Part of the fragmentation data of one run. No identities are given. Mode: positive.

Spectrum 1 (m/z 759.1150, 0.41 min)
strong (>30%): 622.0287
medium (5-30%): 121.0649 122.0674 138.0901 623.0316

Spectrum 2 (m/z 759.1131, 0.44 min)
strong (>30%): 121.0636 622.0297
medium (5-30%): 138.0904 623.0292

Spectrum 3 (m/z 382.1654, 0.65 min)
strong (>30%): 184.0285 202.0393 220.0505
medium (5-30%): 84.9600 156.0322 174.0419 185.0314 203.0399 255.1020 283.0956 301.1089
weak (<5%): 138.0204 201.0687 214.1347

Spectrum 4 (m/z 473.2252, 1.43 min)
strong (>30%): 195.0763 223.0712
medium (5-30%): 116.0691 196.0789 213.0857 224.0754 322.1390
weak (<5%): 149.0696 166.0446 170.0918 187.1492 201.1238 232.1417

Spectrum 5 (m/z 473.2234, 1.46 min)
strong (>30%): 195.0755 223.0714
medium (5-30%): 116.0706 224.0744 294.1471
weak (<5%): 322.1397

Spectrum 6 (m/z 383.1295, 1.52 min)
strong (>30%): 221.0125 223.0281 225.0277
medium (5-30%): 159.0913 222.0176 224.0308 239.0252 241.0237 243.0376

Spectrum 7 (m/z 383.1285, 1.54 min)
strong (>30%): 221.0132 223.0280 225.0267
medium (5-30%): 159.0920 224.0310 239.0254 241.0375
weak (<5%): 226.0306

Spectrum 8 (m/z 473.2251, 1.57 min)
strong (>30%): 195.0771 223.0706
medium (5-30%): 116.0704 122.0584 196.0808 224.0746 294.1468 322.1405
weak (<5%): 232.1458

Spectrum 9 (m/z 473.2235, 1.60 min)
strong (>30%): 195.0765 223.0721
medium (5-30%): 116.0713 196.0803 232.1418 294.1451 322.1389
weak (<5%): 213.0866 224.0758

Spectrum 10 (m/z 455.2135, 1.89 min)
strong (>30%): 195.0760 223.0709
medium (5-30%): 116.0711 196.0790 213.0876 224.0747 294.1432
weak (<5%): 166.0527 322.1414

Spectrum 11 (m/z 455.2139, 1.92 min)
strong (>30%): 195.0764 223.0712
medium (5-30%): 116.0704 196.0807 224.0743 232.1447 294.1448
weak (<5%): 166.0501 225.0765 322.1393

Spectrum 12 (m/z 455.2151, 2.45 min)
strong (>30%): 195.0764 223.0709
medium (5-30%): 70.0685 116.0688 184.0587 196.0827 199.1070 224.0752 232.1480 294.1458 322.1385
weak (<5%): 120.0828 173.0909

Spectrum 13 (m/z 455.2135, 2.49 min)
strong (>30%): 195.0764 223.0716
medium (5-30%): 116.0692 166.0498 196.0808 224.0749 294.1446
weak (<5%): 232.1479 322.1369

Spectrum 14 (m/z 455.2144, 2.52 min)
strong (>30%): 195.0765 223.0714
medium (5-30%): 116.0715 196.0793 224.0748 294.1464 322.1396
weak (<5%): 70.0649

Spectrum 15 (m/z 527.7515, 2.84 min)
strong (>30%): 136.0764 182.0818 186.0867 235.1191 364.1576
medium (5-30%): 70.0658 129.1000 152.0350 165.0549 169.0592 207.1236 217.1198 236.1248 267.1107

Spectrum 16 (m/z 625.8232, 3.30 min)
strong (>30%): 622.0276 623.0296
medium (5-30%): 393.9716 477.9851 540.0040 541.0077 624.0350
weak (<5%): 173.0917 558.0135

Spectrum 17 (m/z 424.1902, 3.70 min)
strong (>30%): 180.1021
medium (5-30%): 124.0742 181.1062 303.1722
weak (<5%): 125.0769

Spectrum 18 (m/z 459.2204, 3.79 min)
strong (>30%): 180.1012
medium (5-30%): 86.0973 110.0736 124.0764 138.0826 181.1041 185.1637 213.1580 215.1413 244.0929 245.1821 290.1069 303.1731 304.1753

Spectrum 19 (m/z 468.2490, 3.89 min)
strong (>30%): 344.1728
medium (5-30%): 285.1602 343.1655 345.1760 468.2487
weak (<5%): 271.1432

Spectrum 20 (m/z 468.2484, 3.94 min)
strong (>30%): 344.1722
medium (5-30%): 285.1598 343.1635 345.1762 468.2491

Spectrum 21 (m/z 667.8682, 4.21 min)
strong (>30%): 229.1548
medium (5-30%): 169.1320 183.1497 197.1272 211.1438 230.1569 407.2664 424.1830 425.2747
weak (<5%): 70.0633 241.0967 259.1038 487.2153

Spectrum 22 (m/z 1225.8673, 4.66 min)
strong (>30%): 355.2634 373.2730
medium (5-30%): 356.2654 374.2780 375.2766 391.2821 799.5733 817.5807
weak (<5%): 337.2537

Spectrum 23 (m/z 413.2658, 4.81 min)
strong (>30%): 413.2642
medium (5-30%): 123.0412 132.0103 135.0804 187.0789 211.0656 223.1384 229.0707 230.1198 351.1880 369.1960
weak (<5%): 145.1020

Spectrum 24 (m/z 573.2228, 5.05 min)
strong (>30%): 448.1379 449.1429
medium (5-30%): 166.0852 283.0601

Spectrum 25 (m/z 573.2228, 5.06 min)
strong (>30%): 166.0855 283.0573 448.1375
medium (5-30%): 167.0898 284.0659 449.1439
weak (<5%): 164.9203 450.1500

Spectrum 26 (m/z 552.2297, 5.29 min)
strong (>30%): 395.2244 413.2355 493.1921 511.2029 529.2115
medium (5-30%): 357.2745 396.2276 414.2385 431.2460 432.2506 494.1949 512.2057 530.2161 547.2264

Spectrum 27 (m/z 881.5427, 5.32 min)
strong (>30%): 355.2614 357.2765 373.2734
medium (5-30%): 337.2518 356.2658 358.2830 374.2728 375.2882

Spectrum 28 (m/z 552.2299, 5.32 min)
strong (>30%): 395.2256 413.2346 493.1950 511.2015 529.2141
medium (5-30%): 357.2819 396.2285 414.2397 431.2474 494.1957 512.2032 513.2025 530.2168 547.2221

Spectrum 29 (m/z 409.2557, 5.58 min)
strong (>30%): 409.2541
medium (5-30%): 81.0706 135.1148 157.1025 159.1158 161.1326 349.1671 351.1832
weak (<5%): 95.0846 123.0816 145.1007 269.1302 309.1014 351.1538

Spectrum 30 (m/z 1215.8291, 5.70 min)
strong (>30%): 823.5388 824.5444
medium (5-30%): 825.5471
weak (<5%): 821.5218

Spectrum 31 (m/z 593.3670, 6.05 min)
strong (>30%): 357.2784 358.2798
medium (5-30%): 133.0996 161.1309 163.1494 175.1476 195.1346 215.1784 222.1552 249.1890 277.2144 339.2711 343.1676 359.2833

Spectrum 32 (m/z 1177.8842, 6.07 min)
strong (>30%): 357.2786 358.2817 375.2887
medium (5-30%): 339.2679 359.2847 376.2921 767.5808 785.5910 786.5945

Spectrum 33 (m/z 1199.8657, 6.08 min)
strong (>30%): 415.2818
medium (5-30%): 416.2854 433.2921 807.5731 808.5766
weak (<5%): 417.2883

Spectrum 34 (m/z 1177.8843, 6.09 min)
strong (>30%): 357.2788
medium (5-30%): 339.2681 358.2821 375.2889 785.5915 786.5946
weak (<5%): 376.2926

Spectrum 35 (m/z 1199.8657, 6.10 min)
strong (>30%): 415.2817
medium (5-30%): 413.2659 414.2696 416.2851 433.2922 807.5727 808.5765

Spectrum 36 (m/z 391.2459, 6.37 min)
strong (>30%): 391.2463
medium (5-30%): 331.1580 349.1680 355.1866 367.1748
weak (<5%): 137.0581 153.0222 247.0631 333.1986 350.1693 389.2284

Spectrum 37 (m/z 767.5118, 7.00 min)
strong (>30%): 767.5112
medium (5-30%): 184.0711 357.2788 359.2930 381.2743 399.2829
weak (<5%): 385.2682

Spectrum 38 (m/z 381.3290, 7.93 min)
strong (>30%): 381.3286
medium (5-30%): 111.0374 127.0313 129.0475 145.0432 146.0419 293.1793 311.1877 363.3162 364.3160 365.2993
weak (<5%): 147.0218 329.1981 366.3011

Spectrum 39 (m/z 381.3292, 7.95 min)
strong (>30%): 381.3289
medium (5-30%): 111.0366 127.0323 129.0485 145.0437 217.1589 293.1754 311.1913 329.2012 347.2877 363.3154 365.3062
weak (<5%): 107.0826 364.3139

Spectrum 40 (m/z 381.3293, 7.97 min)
strong (>30%): 381.3290
medium (5-30%): 111.0382 127.0318 129.0488 145.0446 363.3220 365.3114
weak (<5%): 95.0032 293.1851 347.2891 364.3199 366.3033

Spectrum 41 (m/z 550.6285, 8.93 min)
strong (>30%): 550.6285
weak (<5%): 298.3454

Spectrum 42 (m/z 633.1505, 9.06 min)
strong (>30%): 633.1490
medium (5-30%): 356.0746 357.0664
weak (<5%): 73.0443 223.0649 224.0638 225.0603 266.9970 281.0490 283.0547 286.0110 301.0617 355.0742 358.0644

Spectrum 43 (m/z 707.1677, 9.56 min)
strong (>30%): 707.1683
weak (<5%): 123.0413 223.0636 223.0932 255.1176 287.0055 299.0643 355.0710 356.0694 357.0705 358.0730 359.0292 373.0953 431.0836

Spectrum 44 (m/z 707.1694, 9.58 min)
strong (>30%): 707.1674
weak (<5%): 123.0407 184.8847 223.0563 281.0470 323.1476 350.1704 355.0659 357.0706 358.0695 359.0629 361.0252 373.1020 431.0844

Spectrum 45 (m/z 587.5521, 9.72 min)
strong (>30%): 587.5499
medium (5-30%): 123.0403 128.9516 184.8892 197.0782 267.1203 516.2982 585.4338 585.4825

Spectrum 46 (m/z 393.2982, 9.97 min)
strong (>30%): 134.0969 181.0816 184.8845 279.1228 379.3098 393.3035
medium (5-30%): 137.0584 191.0650

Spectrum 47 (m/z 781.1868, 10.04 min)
strong (>30%): 781.1855
medium (5-30%): 355.0719 356.0711 357.0668
weak (<5%): 149.0486 223.0619 224.0659 281.0508 285.0143 299.0611 301.0570 341.0161 361.0301 431.0917

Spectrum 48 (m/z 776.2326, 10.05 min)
strong (>30%): 355.0695 356.0695 359.0295 371.1009
medium (5-30%): 223.0645 225.0432 267.0028 281.0501 285.0106 299.0629 341.0164 357.0670 372.0974 429.0921

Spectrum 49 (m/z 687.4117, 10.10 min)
strong (>30%): 685.4333 687.4128
medium (5-30%): 123.0398 181.0856 197.0791 237.1102
weak (<5%): 107.9672 183.0619 253.1063 296.1566 303.1566 627.4888 684.4671 685.5276

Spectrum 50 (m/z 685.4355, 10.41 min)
strong (>30%): 685.4366
medium (5-30%): 80.9477 123.0412 137.0565 197.0787 209.0766 223.0955 237.1085 309.1366 337.1615 381.1840 682.5432 683.4352 683.5150

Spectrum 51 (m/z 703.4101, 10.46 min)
strong (>30%): 671.3831 672.3858 703.4081
medium (5-30%): 181.0845 193.0836 367.1667 483.2294 631.3166 645.3679 646.3720 673.3927 685.3996 686.4095 701.4257

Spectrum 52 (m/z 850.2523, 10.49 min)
strong (>30%): 355.0704 356.0724 371.0999
medium (5-30%): 223.0638 266.9983 281.0515 285.0114 299.0622 341.0169 357.0695 359.0287 372.1020 429.0873 445.1206

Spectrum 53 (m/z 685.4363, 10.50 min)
strong (>30%): 685.4340
medium (5-30%): 121.0619 123.0408 181.0856 209.1188 235.1311 237.1087 295.1507 313.1599 345.1559 682.3430 683.3251 683.3672 683.4399

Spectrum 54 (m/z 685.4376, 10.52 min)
strong (>30%): 685.4398
medium (5-30%): 123.0407 137.0571 139.0724 181.0842 197.0733 209.0789 295.1494 399.1967 683.3837 683.4396
weak (<5%): 239.0858 255.1187 315.1871

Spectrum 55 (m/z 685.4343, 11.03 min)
strong (>30%): 685.4329
medium (5-30%): 123.0404 237.1103 683.4380 683.5432
weak (<5%): 137.0553 197.0778 281.1372 325.1668 625.3989 627.5750 682.4690 683.3459 683.3898

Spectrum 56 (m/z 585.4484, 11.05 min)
strong (>30%): 585.4482
medium (5-30%): 209.0789 529.3921 582.3735
weak (<5%): 177.0857 181.0838 191.0692 193.0809 197.0784 295.1141 299.1180 311.1415 323.1485 583.3723

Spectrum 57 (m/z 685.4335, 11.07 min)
strong (>30%): 685.4359
medium (5-30%): 251.1272 267.1199 682.4641 683.4323 683.5685
weak (<5%): 123.0409 181.0827 193.0836 197.0746 265.1094 307.1563 369.1413 682.8000

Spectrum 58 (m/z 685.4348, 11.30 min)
strong (>30%): 685.4349
weak (<5%): 216.9230

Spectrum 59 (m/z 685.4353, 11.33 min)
strong (>30%): 685.4352

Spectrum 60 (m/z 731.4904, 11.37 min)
strong (>30%): 686.4409 687.4402
medium (5-30%): 226.9513 688.4477 729.3957
weak (<5%): 123.0404 158.9637 689.4471

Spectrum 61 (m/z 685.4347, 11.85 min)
strong (>30%): 685.4355
weak (<5%): 90.9753 158.9617 197.0808 209.0776 218.9168 226.9507 243.9410 267.1169 293.1384 295.1513 339.1411 411.1936 683.4496

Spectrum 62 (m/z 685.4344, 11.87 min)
strong (>30%): 685.4343
medium (5-30%): 216.9234
weak (<5%): 90.9763 123.0405 132.9845 158.9619 189.0522 209.0785 226.9508 237.1079 251.0921 311.1444 683.4310 683.6248

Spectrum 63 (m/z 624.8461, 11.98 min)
strong (>30%): 622.0293
medium (5-30%): 90.9784 158.9631 181.0833 216.9216 226.9507 393.9744 477.9854 540.0110 558.0132 623.0353
weak (<5%): 253.1040

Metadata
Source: Acinonyx jubatus
Mass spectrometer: maXis
Method: C18 positive ESI maXis
Health: healthy
Material: feces
Treatment: original diet (Special Beef)
Title: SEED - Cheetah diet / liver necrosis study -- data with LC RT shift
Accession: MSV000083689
